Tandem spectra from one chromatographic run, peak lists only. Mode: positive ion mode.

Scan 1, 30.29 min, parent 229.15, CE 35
69.97 6
86.00 6
116.00 100
183.05 5

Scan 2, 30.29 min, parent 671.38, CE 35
244.23 25
255.13 18
272.16 35
300.06 55
354.32 37
355.35 49
372.20 27
383.31 6
411.30 20
428.34 100
485.39 6
636.46 6
653.16 10
654.45 24

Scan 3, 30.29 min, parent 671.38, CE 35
244.09 61
272.15 100
273.30 65
300.09 38
354.40 87
355.41 97
372.41 39
373.39 42
383.26 51
411.43 50
412.36 48
428.40 75
429.29 76
654.77 43

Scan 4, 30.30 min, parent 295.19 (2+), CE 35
173.02 15
200.95 38
274.54 6
286.22 29
302.91 3
389.30 100
390.33 3
434.36 15

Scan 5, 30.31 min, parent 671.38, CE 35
244.28 16
255.19 11
272.15 40
300.12 40
349.13 5
354.41 26
355.39 47
372.32 20
410.66 8
411.48 17
428.27 100
636.52 5
653.42 6
654.40 9

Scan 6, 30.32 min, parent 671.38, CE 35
208.31 13
255.16 14
272.18 34
299.97 34
300.96 13
354.35 32
355.46 39
372.34 13
428.21 100
429.24 65
566.75 23
624.01 29
654.38 53
655.48 14

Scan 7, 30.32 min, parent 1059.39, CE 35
449.94 100
654.68 38
1041.12 34

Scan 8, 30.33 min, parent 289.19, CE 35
114.98 12
116.05 15
158.04 17
175.06 100
229.11 31
230.17 28
243.30 4
254.12 4
255.20 16
271.18 39
272.20 13
279.96 4

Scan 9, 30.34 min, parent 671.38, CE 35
210.06 8
244.26 13
254.83 7
272.11 15
299.97 37
333.03 6
354.26 13
355.32 13
372.27 7
428.26 100
573.52 6
627.13 8
636.24 7
654.47 17

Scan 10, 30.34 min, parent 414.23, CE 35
244.09 97
245.21 100
371.26 4
406.32 3

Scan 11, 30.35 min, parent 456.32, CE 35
197.15 8
213.03 10
228.26 3
229.01 7
323.39 34
324.39 6
328.35 3
341.33 100
438.51 6

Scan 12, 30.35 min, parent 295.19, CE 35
173.03 41
201.07 100
263.21 5
274.50 14
277.24 7
280.24 3
283.63 8
286.27 86
289.53 16

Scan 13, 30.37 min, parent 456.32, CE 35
197.19 4
213.11 3
229.15 10
313.20 3
323.21 29
324.18 7
341.28 100
438.35 4

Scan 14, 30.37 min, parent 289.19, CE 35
113.95 4
114.93 9
116.02 13
158.08 8
175.05 100
211.07 4
229.17 34
230.13 29
255.25 19
271.20 41
272.20 14

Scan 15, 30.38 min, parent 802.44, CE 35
244.20 51
281.12 7
396.37 6
460.18 6
504.34 100
525.49 5
541.50 6
559.35 74
574.23 5
603.41 20
656.47 9
722.82 5
784.33 10
785.49 27

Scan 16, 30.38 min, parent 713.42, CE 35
226.18 7
339.26 13
371.24 3
407.93 3
469.32 6
486.38 100
538.50 3
549.42 6
566.13 5
585.49 15
696.57 5

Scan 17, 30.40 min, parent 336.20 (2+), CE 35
272.16 4
300.14 6
327.79 100
372.28 8
485.33 4

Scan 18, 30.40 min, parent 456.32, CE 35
197.08 4
213.09 5
229.19 15
323.36 23
324.37 3
328.26 3
341.34 100

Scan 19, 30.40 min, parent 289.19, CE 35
112.96 4
115.07 7
116.07 11
157.09 3
158.09 10
175.06 100
211.13 6
229.10 27
230.13 27
243.19 3
254.08 3
255.13 20
271.15 40
272.25 18

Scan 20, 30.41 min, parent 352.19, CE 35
249.16 5
277.04 100

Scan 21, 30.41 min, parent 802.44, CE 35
244.19 32
281.18 7
431.09 7
443.34 5
444.58 10
460.38 22
504.26 100
541.40 12
542.45 7
559.52 90
603.48 18
674.23 5
784.48 16
785.32 17

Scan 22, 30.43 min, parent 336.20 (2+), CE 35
272.20 4
300.12 5
327.86 100
372.25 7
485.34 4

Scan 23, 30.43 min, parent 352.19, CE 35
249.05 5
277.11 100

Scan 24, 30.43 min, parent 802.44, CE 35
226.01 56
261.24 31
396.59 33
460.30 51
504.38 100
524.99 29
559.34 97
573.27 29
603.68 40
657.16 79
674.55 45
704.55 38
724.29 48
785.74 85

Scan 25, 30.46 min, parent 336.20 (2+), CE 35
300.09 5
327.83 100
372.36 9
485.38 4

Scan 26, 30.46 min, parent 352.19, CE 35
249.21 6
277.06 100

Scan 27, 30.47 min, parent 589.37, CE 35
241.18 3
372.33 7
424.43 4
441.43 4
458.35 13
476.41 100
477.49 4
571.54 9
572.56 16

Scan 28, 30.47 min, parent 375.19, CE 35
216.10 5
226.04 16
244.03 100
357.18 22
358.13 17
365.86 4

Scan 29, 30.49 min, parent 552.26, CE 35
223.03 9
240.20 12
241.21 18
249.06 15
258.16 82
276.11 44
277.03 49
406.10 100
418.29 7
436.23 86
437.27 26
516.53 8
517.52 9
534.31 36

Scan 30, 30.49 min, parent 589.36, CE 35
372.38 6
458.42 11
476.43 100
545.54 6
554.59 5
571.42 6
572.41 26

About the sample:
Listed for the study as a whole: food metagenome, blank sample
Instrument: LTQ-FT (Thermo Fisher Scientific)
This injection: food: Cheese (Parmesan); organism: food metagenome
Study: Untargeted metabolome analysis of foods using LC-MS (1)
